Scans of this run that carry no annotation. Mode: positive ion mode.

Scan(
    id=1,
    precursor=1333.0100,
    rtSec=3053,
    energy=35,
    peaks=[(882.1039, 104), (1161.0897, 999), (1327.3669, 188)]
)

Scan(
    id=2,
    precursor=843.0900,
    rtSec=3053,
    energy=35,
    peaks=[(282.3178, 463), (533.8527, 159), (609.2087, 587), (670.0294, 464), (697.0756, 656), (743.9185, 278), (779.2546, 162), (810.6597, 999), (815.5479, 608), (829.6278, 387)]
)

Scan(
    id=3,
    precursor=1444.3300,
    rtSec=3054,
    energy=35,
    peaks=[(716.4700, 299), (964.3726, 187), (1048.8308, 147), (1078.4019, 424), (1343.7775, 295), (1410.1964, 745), (1416.1625, 742), (1427.1681, 999)]
)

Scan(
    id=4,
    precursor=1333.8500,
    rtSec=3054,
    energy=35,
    peaks=[(928.7855, 526), (1178.8346, 364), (1209.7070, 999)]
)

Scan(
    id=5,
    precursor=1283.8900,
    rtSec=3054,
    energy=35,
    peaks=[(448.2308, 193), (732.8446, 138), (833.7518, 347), (915.3372, 129), (918.1241, 243), (973.1411, 86), (1066.3176, 292), (1103.6310, 334), (1194.6726, 151), (1237.5811, 100), (1248.9408, 132), (1255.3989, 999), (1256.9028, 227), (1262.1704, 860), (1265.5956, 180), (1266.8455, 100), (1268.2179, 300), (1272.8099, 169)]
)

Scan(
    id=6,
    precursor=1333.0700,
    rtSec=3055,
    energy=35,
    peaks=[(826.5718, 311), (883.0182, 656), (903.6740, 772), (980.6915, 979), (1098.6294, 384), (1127.3154, 451), (1162.4928, 999), (1170.7104, 840), (1299.5869, 284), (1318.4192, 602)]
)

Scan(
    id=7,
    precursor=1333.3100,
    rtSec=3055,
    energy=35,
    peaks=[(649.4727, 752), (779.6770, 451), (975.7035, 606), (980.4867, 171), (1002.0551, 255), (1053.5422, 195), (1094.8702, 106), (1107.7598, 267), (1304.9346, 999)]
)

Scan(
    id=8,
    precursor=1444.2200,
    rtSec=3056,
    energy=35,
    peaks=[(434.5139, 427), (686.6536, 336), (687.3647, 803), (1103.2817, 886), (1400.5342, 732), (1425.8457, 999), (1426.7196, 339)]
)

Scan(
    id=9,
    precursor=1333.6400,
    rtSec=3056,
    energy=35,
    peaks=[(582.5639, 285), (635.8937, 335), (846.0375, 317), (1224.8781, 999), (1309.1995, 450), (1317.9331, 516)]
)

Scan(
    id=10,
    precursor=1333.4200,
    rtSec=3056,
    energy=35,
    peaks=[(710.5097, 60), (716.5722, 189), (851.2195, 197), (902.6669, 409), (956.5350, 381), (999.8702, 999), (1083.4888, 616), (1125.4419, 236), (1252.3352, 223), (1299.7286, 185), (1314.8047, 103)]
)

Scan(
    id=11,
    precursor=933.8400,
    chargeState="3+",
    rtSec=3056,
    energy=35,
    peaks=[(653.4925, 63), (880.5750, 59), (1114.6504, 62), (1863.1672, 81), (1912.5255, 280), (1933.5818, 157), (1935.3624, 158), (1939.8595, 147), (1950.6672, 68), (1953.8326, 85), (1960.6239, 110), (1967.2062, 495), (1974.9083, 80), (1985.7572, 85), (1994.2059, 999), (1997.2535, 66), (1997.8575, 454), (1998.9528, 794)]
)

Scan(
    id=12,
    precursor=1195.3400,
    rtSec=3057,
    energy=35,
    peaks=[(362.4431, 350), (439.8485, 452), (774.3551, 221), (779.7482, 261), (839.3433, 331), (924.5397, 999), (956.8837, 365), (1046.9546, 713), (1178.5415, 571)]
)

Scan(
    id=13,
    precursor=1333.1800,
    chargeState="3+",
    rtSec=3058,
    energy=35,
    peaks=[(1841.7731, 57), (1879.3684, 51), (1903.4591, 70), (1923.0012, 999), (1937.9642, 49), (1938.9049, 94), (1953.2604, 594), (1954.5162, 68), (1959.6575, 427), (1961.1448, 49), (1969.0997, 44), (1984.5912, 306), (1991.2633, 85), (1995.0980, 454), (1996.4852, 102), (1998.0614, 220), (1998.7249, 138), (1999.6654, 435)]
)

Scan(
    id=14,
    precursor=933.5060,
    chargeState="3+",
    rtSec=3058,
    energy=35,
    peaks=[(1073.4619, 54), (1897.3456, 47), (1930.7719, 126), (1942.3337, 40), (1949.3547, 71), (1955.5028, 117), (1980.0612, 130), (1987.1647, 999), (1991.7312, 100), (1992.7626, 134), (1997.2117, 53), (1998.4828, 400)]
)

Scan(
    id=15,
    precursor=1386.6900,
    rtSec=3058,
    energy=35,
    peaks=[(1000.7351, 146), (1089.6665, 999), (1301.0203, 222), (1311.7683, 316), (1358.9437, 340)]
)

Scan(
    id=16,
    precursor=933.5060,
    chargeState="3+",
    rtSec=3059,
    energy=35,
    peaks=[(653.4758, 94), (842.9700, 86), (908.4950, 77), (1032.6035, 60), (1073.6050, 90), (1114.5659, 77), (1898.0540, 51), (1902.4421, 54), (1931.9218, 43), (1933.2942, 43), (1937.3820, 46), (1963.8459, 42), (1975.3048, 259), (1991.1190, 493), (1992.2747, 999), (1998.7616, 56)]
)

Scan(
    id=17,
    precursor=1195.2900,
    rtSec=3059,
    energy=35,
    peaks=[(553.4984, 367), (598.4789, 228), (740.3171, 179), (1022.7516, 460), (1112.0911, 88), (1135.5507, 287), (1176.5066, 127), (1187.3131, 999)]
)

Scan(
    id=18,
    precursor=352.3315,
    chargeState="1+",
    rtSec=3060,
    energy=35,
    peaks=[(264.2770, 79), (278.2717, 237), (295.3036, 125), (335.3940, 999)]
)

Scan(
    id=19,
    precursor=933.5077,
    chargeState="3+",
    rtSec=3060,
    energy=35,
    peaks=[(653.3425, 192), (654.4578, 43), (842.9847, 139), (865.0539, 63), (908.4794, 138), (1032.6543, 125), (1073.5879, 152), (1114.6094, 175), (1115.6799, 52), (1134.2170, 47), (1296.8389, 45), (1877.0184, 229), (1951.3571, 50), (1954.7894, 243), (1982.1993, 132), (1984.9030, 126), (1993.2792, 100), (1999.5226, 999)]
)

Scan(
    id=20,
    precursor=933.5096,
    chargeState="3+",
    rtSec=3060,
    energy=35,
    peaks=[(1835.8844, 197), (1873.5001, 118), (1912.4753, 221), (1914.4861, 164), (1920.3539, 134), (1932.0129, 250), (1937.6731, 489), (1954.6632, 174), (1978.0470, 136), (1979.6545, 325), (1982.5437, 118), (1983.7845, 311), (1985.0524, 125), (1985.7565, 372), (1988.1776, 138), (1988.7975, 400), (1993.0902, 999), (1996.7050, 618)]
)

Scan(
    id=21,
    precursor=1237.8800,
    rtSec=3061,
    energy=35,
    peaks=[(332.9874, 999), (677.9459, 850), (1186.4845, 945)]
)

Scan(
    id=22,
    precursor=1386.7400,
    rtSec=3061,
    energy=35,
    peaks=[(566.2831, 237), (697.6086, 646), (778.4802, 512), (824.4592, 183), (1011.7551, 303), (1034.0885, 85), (1158.4504, 336), (1300.9696, 497), (1357.7256, 806), (1358.6570, 941), (1368.3438, 999), (1375.4137, 881)]
)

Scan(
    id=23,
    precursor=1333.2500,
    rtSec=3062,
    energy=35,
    peaks=[(527.4202, 726), (962.3290, 165), (1259.6360, 915), (1293.3098, 999), (1305.0742, 496), (1315.0760, 422)]
)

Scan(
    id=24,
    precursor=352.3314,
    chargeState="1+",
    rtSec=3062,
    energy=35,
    peaks=[(264.3322, 57), (278.2539, 219), (295.3026, 114), (335.3173, 999)]
)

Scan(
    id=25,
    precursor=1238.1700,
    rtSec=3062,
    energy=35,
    peaks=[(447.0622, 285), (491.7473, 283), (681.3890, 576), (733.6603, 265), (776.1631, 927), (804.5296, 511), (864.3500, 331), (899.3339, 999), (905.7870, 451), (907.9730, 257), (940.3353, 252), (1015.2195, 400), (1075.2246, 692), (1094.8087, 386), (1167.2267, 312), (1168.7080, 408), (1177.9921, 331), (1193.6642, 892)]
)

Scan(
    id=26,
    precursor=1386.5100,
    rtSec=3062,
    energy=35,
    peaks=[(515.4047, 982), (686.5771, 977), (778.5878, 911), (814.4493, 257), (878.8356, 214), (969.2157, 480), (1027.7728, 855), (1060.1091, 192), (1077.0105, 926), (1238.7830, 526), (1255.0054, 453), (1314.0480, 561), (1337.9336, 765), (1339.6464, 829), (1347.7357, 687), (1368.8973, 999), (1377.5217, 917)]
)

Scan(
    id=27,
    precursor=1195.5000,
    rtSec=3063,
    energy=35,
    peaks=[(571.7097, 158), (583.3978, 208), (692.4555, 288), (803.6990, 390), (842.2572, 189), (850.6696, 312), (876.9653, 228), (928.3092, 298), (934.7020, 237), (951.6030, 204), (1013.6536, 381), (1015.1062, 174), (1066.7544, 391), (1069.2520, 999), (1069.9900, 402), (1112.3613, 153), (1163.4634, 673), (1177.7520, 151)]
)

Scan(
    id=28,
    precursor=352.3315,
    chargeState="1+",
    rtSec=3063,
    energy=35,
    peaks=[(278.2991, 248), (295.3121, 117), (335.3077, 999)]
)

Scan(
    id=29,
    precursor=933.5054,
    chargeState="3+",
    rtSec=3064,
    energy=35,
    peaks=[(1806.1351, 153), (1841.8108, 413), (1930.3842, 637), (1940.0231, 899), (1952.0803, 242), (1957.8826, 624), (1965.1298, 493), (1969.2511, 257), (1971.1378, 289), (1974.2408, 264), (1977.2106, 999), (1979.4088, 155), (1981.4274, 444), (1989.3966, 219), (1991.5876, 97), (1994.3588, 473), (1997.2775, 164), (1999.6476, 174)]
)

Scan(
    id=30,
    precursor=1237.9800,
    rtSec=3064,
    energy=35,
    peaks=[(415.2020, 104), (755.0612, 116), (764.9984, 209), (822.7593, 78), (842.6519, 224), (911.4009, 229), (959.9570, 205), (963.4846, 390), (1001.6179, 139), (1137.7352, 51), (1166.6346, 469), (1190.2643, 999), (1191.7283, 179), (1193.1476, 136), (1195.8049, 117), (1199.6482, 380), (1207.4990, 95), (1222.9814, 183)]
)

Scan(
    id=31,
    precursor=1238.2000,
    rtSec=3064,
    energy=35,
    peaks=[(344.1998, 269), (764.0300, 899), (1127.3032, 999), (1141.6376, 950), (1204.8994, 731), (1219.7146, 829), (1220.7720, 757)]
)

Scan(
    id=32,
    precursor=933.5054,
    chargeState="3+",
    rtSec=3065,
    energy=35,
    peaks=[(879.4738, 58), (915.7859, 88), (1842.0028, 68), (1892.4729, 174), (1923.2611, 104), (1939.3688, 110), (1948.5233, 284), (1953.8986, 595), (1969.4095, 57), (1974.2396, 210), (1977.9548, 625), (1978.6171, 690), (1989.3826, 86), (1990.1210, 185), (1992.5057, 157), (1997.1366, 51), (1998.1062, 999), (1998.9894, 131)]
)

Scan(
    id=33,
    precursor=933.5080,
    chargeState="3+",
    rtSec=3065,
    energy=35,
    peaks=[(880.0259, 144), (1862.4788, 691), (1908.4154, 99), (1918.9291, 162), (1929.3593, 166), (1932.1349, 96), (1949.6033, 245), (1956.2903, 116), (1958.3287, 257), (1962.8260, 115), (1974.0980, 303), (1980.0409, 189), (1981.3331, 265), (1982.8323, 108), (1988.9501, 89), (1990.9886, 999), (1994.6742, 169), (1995.9119, 898)]
)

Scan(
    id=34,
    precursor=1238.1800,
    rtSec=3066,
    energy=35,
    peaks=[(598.6669, 498), (651.0181, 319), (675.4553, 497), (808.4501, 106), (837.3231, 177), (858.2283, 90), (892.5403, 392), (960.7291, 98), (963.6245, 790), (970.5247, 647), (1005.3949, 701), (1010.3862, 464), (1012.8303, 227), (1091.5198, 201), (1126.7900, 602), (1167.1929, 999), (1175.2130, 984), (1209.5629, 230)]
)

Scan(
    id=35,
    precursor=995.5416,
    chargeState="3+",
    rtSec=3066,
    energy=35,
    peaks=[(653.3599, 118), (960.4962, 135), (961.4662, 92), (982.1052, 97), (1036.8284, 153), (1113.9221, 104), (1838.7327, 440), (1917.3054, 171), (1937.7621, 514), (1943.0989, 200), (1944.5170, 227), (1947.5387, 804), (1949.9386, 241), (1970.5608, 97), (1980.5438, 96), (1982.8273, 999), (1986.7291, 249), (1999.4504, 170)]
)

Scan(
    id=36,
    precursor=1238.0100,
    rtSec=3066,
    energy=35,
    peaks=[(476.3354, 664), (802.6988, 999)]
)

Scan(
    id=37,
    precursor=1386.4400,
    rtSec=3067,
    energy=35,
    peaks=[(518.0507, 740), (527.5771, 175), (596.9472, 520), (655.7884, 494), (988.7955, 382), (1076.8779, 333), (1089.6221, 999), (1251.8716, 408), (1255.4209, 219), (1273.5518, 283), (1292.8911, 201), (1309.6290, 453), (1313.8177, 718)]
)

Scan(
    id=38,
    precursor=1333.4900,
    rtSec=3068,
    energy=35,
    peaks=[(407.2199, 169), (517.6842, 946), (631.6301, 609), (671.1876, 524), (738.3671, 187), (831.5145, 508), (964.3151, 999), (975.5029, 239), (1074.5564, 470), (1179.8215, 888), (1204.9534, 879), (1242.8016, 347), (1315.7314, 799)]
)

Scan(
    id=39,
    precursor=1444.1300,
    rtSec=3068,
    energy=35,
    peaks=[(823.6715, 257), (854.5930, 554), (866.4263, 999), (1120.5746, 702), (1315.4933, 630), (1425.2966, 641)]
)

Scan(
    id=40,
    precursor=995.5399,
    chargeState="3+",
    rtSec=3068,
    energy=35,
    peaks=[(842.8889, 97), (960.4039, 145), (1300.7289, 120), (1883.5017, 142), (1890.6356, 70), (1918.9110, 157), (1926.5070, 74), (1941.1951, 964), (1963.4470, 351), (1966.3719, 93), (1968.4200, 259), (1970.0531, 570), (1981.3466, 106), (1984.0140, 999), (1989.6339, 84), (1991.2679, 90), (1998.4535, 328), (1999.6935, 236)]
)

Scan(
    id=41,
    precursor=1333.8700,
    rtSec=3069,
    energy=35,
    peaks=[(933.1915, 604), (1316.1121, 999), (1324.4749, 612)]
)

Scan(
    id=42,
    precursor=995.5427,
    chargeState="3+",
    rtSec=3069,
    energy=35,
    peaks=[(1832.4412, 129), (1873.0632, 481), (1930.9479, 543), (1943.0212, 76), (1953.0286, 152), (1965.0758, 52), (1979.8322, 306), (1981.0470, 97), (1982.2526, 52), (1983.4250, 100), (1984.0807, 319), (1985.8121, 107), (1988.4128, 458), (1991.0870, 273), (1993.0881, 741), (1996.5529, 609), (1997.7162, 247), (1999.6876, 999)]
)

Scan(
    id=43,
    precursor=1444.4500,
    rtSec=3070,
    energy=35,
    peaks=[(531.3163, 215), (655.3813, 999), (967.6492, 239), (1168.7078, 93), (1230.1875, 499), (1342.0444, 731), (1399.8424, 295), (1425.5365, 606)]
)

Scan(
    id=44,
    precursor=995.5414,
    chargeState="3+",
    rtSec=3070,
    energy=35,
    peaks=[(1721.8170, 300), (1846.9225, 109), (1873.6381, 106), (1902.6736, 597), (1903.5375, 278), (1931.8083, 183), (1935.6940, 414), (1936.3411, 92), (1939.7712, 619), (1951.5658, 199), (1953.4574, 164), (1958.4889, 75), (1962.1775, 999), (1970.1023, 100), (1972.6150, 153), (1979.4630, 479), (1986.7509, 328), (1993.9755, 280)]
)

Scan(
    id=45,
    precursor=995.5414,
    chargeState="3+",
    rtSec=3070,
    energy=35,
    peaks=[(1908.8331, 71), (1909.4938, 114), (1911.1407, 114), (1920.1595, 65), (1926.9852, 81), (1942.8573, 49), (1951.7942, 52), (1958.9086, 98), (1966.2156, 115), (1967.7938, 90), (1972.6283, 999), (1980.8658, 414), (1982.7828, 83), (1984.6202, 155), (1987.4470, 297), (1988.0946, 664), (1996.3842, 124), (1997.9626, 159)]
)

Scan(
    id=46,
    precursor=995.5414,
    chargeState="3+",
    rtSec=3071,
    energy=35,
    peaks=[(653.3636, 341), (842.8650, 247), (925.5753, 280), (960.4761, 772), (1032.5698, 237), (1166.4778, 351), (1300.6693, 521), (1860.2146, 252), (1928.6663, 203), (1946.4435, 241), (1954.5038, 471), (1958.8445, 362), (1961.6683, 208), (1968.4796, 851), (1976.3636, 952), (1985.2362, 999), (1990.2452, 389), (1993.8160, 933)]
)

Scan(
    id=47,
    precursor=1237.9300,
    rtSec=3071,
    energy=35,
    peaks=[(632.7131, 245), (690.5876, 285), (901.6527, 211), (924.5104, 171), (935.5707, 534), (940.3585, 134), (943.2490, 999), (1003.3291, 152), (1057.9836, 483), (1114.1541, 240), (1163.5587, 175), (1210.8660, 200), (1219.4910, 191)]
)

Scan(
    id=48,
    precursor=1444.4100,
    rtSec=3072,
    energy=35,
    peaks=[(631.4283, 196), (827.1219, 606), (854.4733, 758), (1117.5214, 738), (1325.6899, 999), (1389.8909, 192), (1394.3442, 614), (1400.1749, 703)]
)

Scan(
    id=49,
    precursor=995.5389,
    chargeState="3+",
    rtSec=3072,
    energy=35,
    peaks=[(653.3276, 611), (843.1754, 574), (960.5789, 999), (1092.3420, 263), (1114.1045, 540), (1166.5602, 949), (1300.7830, 751), (1824.5641, 501), (1848.5178, 279), (1875.7789, 266), (1882.1707, 261), (1888.0905, 487), (1904.5463, 387), (1945.8660, 266), (1955.5026, 565), (1968.2960, 298), (1974.2845, 981), (1993.4325, 458)]
)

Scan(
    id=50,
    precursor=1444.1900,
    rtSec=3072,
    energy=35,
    peaks=[(598.5763, 112), (1245.1782, 999), (1287.3031, 147), (1333.9023, 152)]
)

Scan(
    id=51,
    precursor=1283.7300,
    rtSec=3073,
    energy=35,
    peaks=[(413.2967, 299), (595.1765, 171), (672.5289, 133), (809.2167, 243), (829.0836, 151), (1003.6895, 189), (1006.0961, 228), (1020.6902, 284), (1048.1074, 236), (1101.4727, 108), (1137.9363, 363), (1166.9143, 614), (1232.0265, 155), (1239.6530, 135), (1251.5463, 162), (1252.6715, 999), (1256.5690, 267), (1265.7874, 621)]
)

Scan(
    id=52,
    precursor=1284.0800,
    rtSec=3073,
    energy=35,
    peaks=[(749.5299, 321), (794.5666, 540), (811.2065, 710), (813.6819, 363), (818.4792, 552), (922.9396, 645), (948.2085, 632), (997.5394, 417), (1005.4823, 322), (1018.9272, 335), (1028.5791, 999), (1041.6777, 484), (1059.1370, 493), (1095.4468, 420), (1148.5314, 351), (1175.2511, 541), (1212.3491, 379), (1252.3400, 942)]
)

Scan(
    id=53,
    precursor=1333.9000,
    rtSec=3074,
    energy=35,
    peaks=[(462.2982, 273), (571.2788, 523), (666.2073, 163), (733.5073, 223), (828.5582, 232), (1231.6467, 999), (1240.9323, 982), (1246.3441, 165), (1299.8517, 457)]
)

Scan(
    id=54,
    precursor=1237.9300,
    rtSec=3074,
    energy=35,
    peaks=[(518.5985, 106), (726.3949, 193), (743.4331, 233), (824.5654, 219), (846.9664, 171), (1060.1783, 266), (1070.0238, 999), (1081.5004, 98), (1098.4481, 67), (1159.4332, 257), (1192.1648, 82), (1193.6189, 217), (1219.8298, 129), (1220.9702, 178), (1223.7689, 90)]
)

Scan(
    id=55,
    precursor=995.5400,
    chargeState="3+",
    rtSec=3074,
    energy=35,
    peaks=[(653.3422, 162), (654.4261, 80), (843.1884, 249), (960.7086, 206), (961.4911, 95), (1032.5615, 97), (1114.2872, 152), (1166.9885, 268), (1300.7014, 160), (1301.6219, 103), (1849.7034, 91), (1874.2068, 999), (1902.1316, 113), (1913.3450, 113), (1964.9015, 521), (1975.9740, 60), (1993.2640, 118), (1994.6124, 97)]
)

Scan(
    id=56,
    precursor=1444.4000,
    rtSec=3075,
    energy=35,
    peaks=[(455.5029, 999), (736.9847, 440), (820.0017, 106), (1019.6752, 205), (1071.6694, 115), (1132.4214, 77), (1240.5620, 167), (1399.9506, 497), (1415.6071, 240), (1422.0466, 439), (1426.9154, 534)]
)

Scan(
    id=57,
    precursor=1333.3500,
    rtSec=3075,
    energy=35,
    peaks=[(487.9001, 160), (583.7497, 177), (596.9374, 109), (776.1792, 498), (834.1382, 95), (914.6013, 173), (1139.4104, 820), (1146.6486, 590), (1186.1216, 641), (1199.5839, 882), (1239.4078, 999), (1258.4653, 224), (1312.3170, 719)]
)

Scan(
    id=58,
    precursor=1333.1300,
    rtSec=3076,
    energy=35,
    peaks=[(391.3982, 112), (1187.5664, 92), (1278.3589, 466), (1287.7531, 999), (1301.6404, 523)]
)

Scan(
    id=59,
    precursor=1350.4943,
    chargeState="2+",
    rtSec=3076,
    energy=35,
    peaks=[(1898.9369, 120), (1916.8070, 76), (1927.4700, 551), (1931.4105, 400), (1934.6761, 146), (1936.8790, 110), (1939.2635, 153), (1939.9349, 145), (1945.3322, 305), (1950.1827, 301), (1958.7772, 266), (1962.4784, 75), (1967.3674, 113), (1971.8702, 321), (1979.8801, 348), (1983.0291, 235), (1993.5427, 184), (1998.8322, 999)]
)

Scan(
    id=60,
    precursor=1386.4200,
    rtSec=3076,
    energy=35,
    peaks=[(1144.2462, 246), (1197.6311, 229), (1223.7982, 111), (1287.6277, 999), (1341.9688, 214), (1368.0842, 62)]
)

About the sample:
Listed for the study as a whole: food metagenome, blank sample
Instrument: LTQ-FT (Thermo Fisher Scientific)
Sample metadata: organism: food metagenome; food: Bread
Study: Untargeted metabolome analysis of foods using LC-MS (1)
